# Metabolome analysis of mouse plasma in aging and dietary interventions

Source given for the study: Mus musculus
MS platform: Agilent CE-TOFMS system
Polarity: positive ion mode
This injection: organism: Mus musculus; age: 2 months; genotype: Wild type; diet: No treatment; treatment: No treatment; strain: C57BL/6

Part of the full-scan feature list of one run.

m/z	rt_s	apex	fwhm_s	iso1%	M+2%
66.319	3214	7.0e3	9	-	-
151.089	3214	4.0e3	11	-	-
66.000	3216	9.0e3	7	-	-
66.813	3216	4.1e3	5	-	-
67.233	3216	2.8e3	5	-	-
66.024	3217	9.3e3	17	-	-
66.945	3217	3.3e3	7	-	-
425.219	3217	6.9e3	9	-	-
66.766	3217	3.8e3	3	-	-
66.181	3219	1.3e4	8	-	-
153.034	3219	6.3e3	3	-	-
162.995	3219	4.2e3	32	-	-
66.615	3220	4.6e3	4	-	-
107.072	3221	4.1e3	26	-	-
68.020	3221	4.0e3	9	-	-
67.026	3221	3.4e3	13	-	-
66.997	3221	3.2e3	5	-	-
97.171	3222	4.1e3	17	-	-
425.213	3223	6.9e3	5	-	-
65.996	3223	9.0e3	5	-	-
66.024	3224	8.8e3	15	-	-
87.080	3224	2.6e3	31	-	-
151.095	3225	4.3e3	17	-	-
83.149	3225	2.8e3	19	-	-
66.644	3225	4.3e3	4	-	-
135.027	3225	3.0e3	16	-	-
116.996	3227	5.2e3	13	-	-
66.601	3229	4.8e3	6	-	-
151.088	3230	3.8e3	5	-	-
65.996	3231	9.0e3	9	-	-
162.991	3231	4.5e3	11	-	-
97.173	3231	3.9e3	4	-	-
84.962	3231	2.8e3	37	-	-
68.023	3232	3.9e3	13	-	-
297.239	3233	2.8e3	27	-	-
66.719	3233	4.0e3	5	-	-
93.052	3234	5.1e3	57	-	-
385.291	3234	2.7e3	19	-	-
66.160	3235	1.3e4	35	-	-
67.209	3235	3.1e3	7	-	-
66.253	3235	7.6e3	6	-	-
66.362	3235	6.9e3	6	-	-
162.996	3235	4.2e3	16	-	-
66.596	3237	4.6e3	7	-	-
66.672	3237	4.2e3	5	-	-
66.399	3238	5.8e3	7	-	-
66.959	3241	3.3e3	8	-	-
87.081	3241	2.7e3	36	-	-
66.700	3242	4.3e3	5	-	-
107.069	3242	3.5e3	5	-	-
83.149	3242	2.9e3	11	-	-
65.790	3244	1.3e4	3	-	-
66.738	3244	4.0e3	5	-	-
55.037	3245	1.1e4	28	-	-
425.213	3245	6.8e3	15	-	-
67.200	3245	3.2e3	5	-	-
66.371	3246	6.1e3	7	-	-
83.149	3247	2.7e3	3	-	-
182.038	3247	3.0e3	4	-	-
67.030	3248	3.3e3	9	-	-
107.073	3249	3.8e3	19	-	-
68.022	3249	4.1e3	3	-	-
151.095	3251	4.3e3	27	-	-
68.019	3253	4.3e3	4	-	-
84.959	3255	2.7e3	19	-	-
116.986	3255	4.6e3	7	-	-
117.010	3255	2.7e3	7	-	-
65.921	3256	1.1e4	5	-	-
66.196	3257	9.9e3	7	-	-
297.239	3257	3.0e3	9	-	-
64.017	3261	4.4e3	127	-	-
66.888	3261	3.5e3	11	-	-
66.399	3261	5.9e3	4	-	-
151.095	3261	3.9e3	8	-	-
84.962	3261	3.4e3	28	-	-
182.038	3261	2.7e3	13	-	-
66.314	3262	7.1e3	6	-	-
425.220	3262	7.0e3	9	-	-
162.991	3262	5.2e3	15	-	-
66.672	3262	4.4e3	5	-	-
135.027	3262	3.1e3	13	-	-
297.245	3262	3.0e3	12	-	-
153.030	3263	7.3e3	50	-	-
83.149	3263	2.9e3	29	-	-
107.069	3263	4.1e3	9	-	-
385.291	3267	2.7e3	41	-	-
425.213	3267	6.4e3	8	-	-
116.996	3267	6.0e3	12	-	-
67.026	3267	3.2e3	11	-	-
93.054	3268	4.5e3	14	-	-
162.995	3269	4.5e3	21	-	-
66.231	3271	8.8e3	5	-	-
66.837	3271	3.8e3	5	-	-
66.465	3275	5.7e3	8	-	-
107.073	3275	3.6e3	22	-	-
68.068	3275	2.7e3	9	-	-
66.474	3277	5.4e3	6	-	-
68.021	3277	3.8e3	5	-	-
66.441	3278	5.4e3	5	-	-
67.210	3278	3.0e3	5	-	-
